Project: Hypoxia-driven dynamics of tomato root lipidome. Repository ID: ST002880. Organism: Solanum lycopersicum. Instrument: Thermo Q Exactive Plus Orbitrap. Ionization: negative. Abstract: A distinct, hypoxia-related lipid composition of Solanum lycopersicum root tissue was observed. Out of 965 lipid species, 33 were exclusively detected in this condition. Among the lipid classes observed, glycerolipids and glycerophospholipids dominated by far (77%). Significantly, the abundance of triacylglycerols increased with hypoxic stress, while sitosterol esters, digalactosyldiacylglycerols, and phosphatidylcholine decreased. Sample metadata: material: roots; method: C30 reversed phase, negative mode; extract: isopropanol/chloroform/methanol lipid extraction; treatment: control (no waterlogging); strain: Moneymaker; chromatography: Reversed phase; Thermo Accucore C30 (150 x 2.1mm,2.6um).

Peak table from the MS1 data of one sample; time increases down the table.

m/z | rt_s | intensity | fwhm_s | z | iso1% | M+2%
415.2242 | 1884 | 6.8e5 | 446 | - | - | -
212.8454 | 1884 | 8.7e4 | 88 | - | - | -
222.8109 | 1886 | 9.2e4 | 141 | - | - | -
220.8139 | 1889 | 2.6e5 | 130 | - | - | -
113.0229 | 1892 | 2.4e5 | 15 | - | - | -
256.8751 | 1892 | 8.9e4 | 256 | - | - | -
137.0233 | 1896 | 2.9e5 | 73 | 1 | 10 | -
112.9805 | 1896 | 1.9e5 | 28 | - | - | -
439.4159 | 1902 | 1.1e5 | 255 | - | - | -
273.8274 | 1904 | 5.1e5 | 135 | - | - | -
132.9223 | 1904 | 5.1e5 | 39 | - | - | -
275.8243 | 1904 | 5.0e5 | 144 | - | - | -
112.9805 | 1904 | 2.0e5 | 26 | - | - | -
367.9067 | 1904 | 1.8e5 | 521 | - | - | -
112.9460 | 1904 | 1.7e5 | 18 | - | - | -
495.4787 | 1904 | 9.1e4 | 144 | 1 | 46 | -
145.0495 | 1907 | 3.9e5 | 371 | - | - | -
467.4472 | 1909 | 1.3e5 | 164 | - | - | -
112.9450 | 1913 | 1.8e5 | 24 | - | - | -
176.9125 | 1913 | 1.1e5 | 11 | - | - | -
132.9223 | 1915 | 5.4e5 | 21 | - | - | -
112.9803 | 1917 | 2.1e5 | 24 | - | - | -
277.8214 | 1917 | 1.8e5 | 126 | - | - | -
397.3689 | 1917 | 8.7e4 | 206 | - | - | -
416.2277 | 1918 | 1.9e5 | 444 | - | - | -
165.0184 | 1920 | 1.2e5 | 449 | - | - | -
112.9978 | 1921 | 7.9e4 | 39 | - | - | -
112.9809 | 1928 | 1.7e5 | 13 | - | - | -
112.9456 | 1930 | 1.9e5 | 8 | - | - | -
459.2909 | 1930 | 8.0e4 | 337 | - | - | -
112.9801 | 1931 | 2.6e5 | 36 | - | - | -
295.1818 | 1931 | 8.5e4 | 259 | - | - | -
132.9222 | 1933 | 5.4e5 | 11 | - | - | -
481.4629 | 1934 | 1.1e5 | 221 | - | - | -
207.1385 | 1938 | 3.7e5 | 448 | - | - | -
112.9977 | 1943 | 1.0e5 | 57 | - | - | -
453.4316 | 1946 | 1.2e5 | 240 | 1 | 36 | -
158.8921 | 1952 | 8.1e4 | 16 | - | - | -
132.9222 | 1954 | 5.0e5 | 18 | - | - | -
112.9459 | 1954 | 2.0e5 | 10 | - | - | -
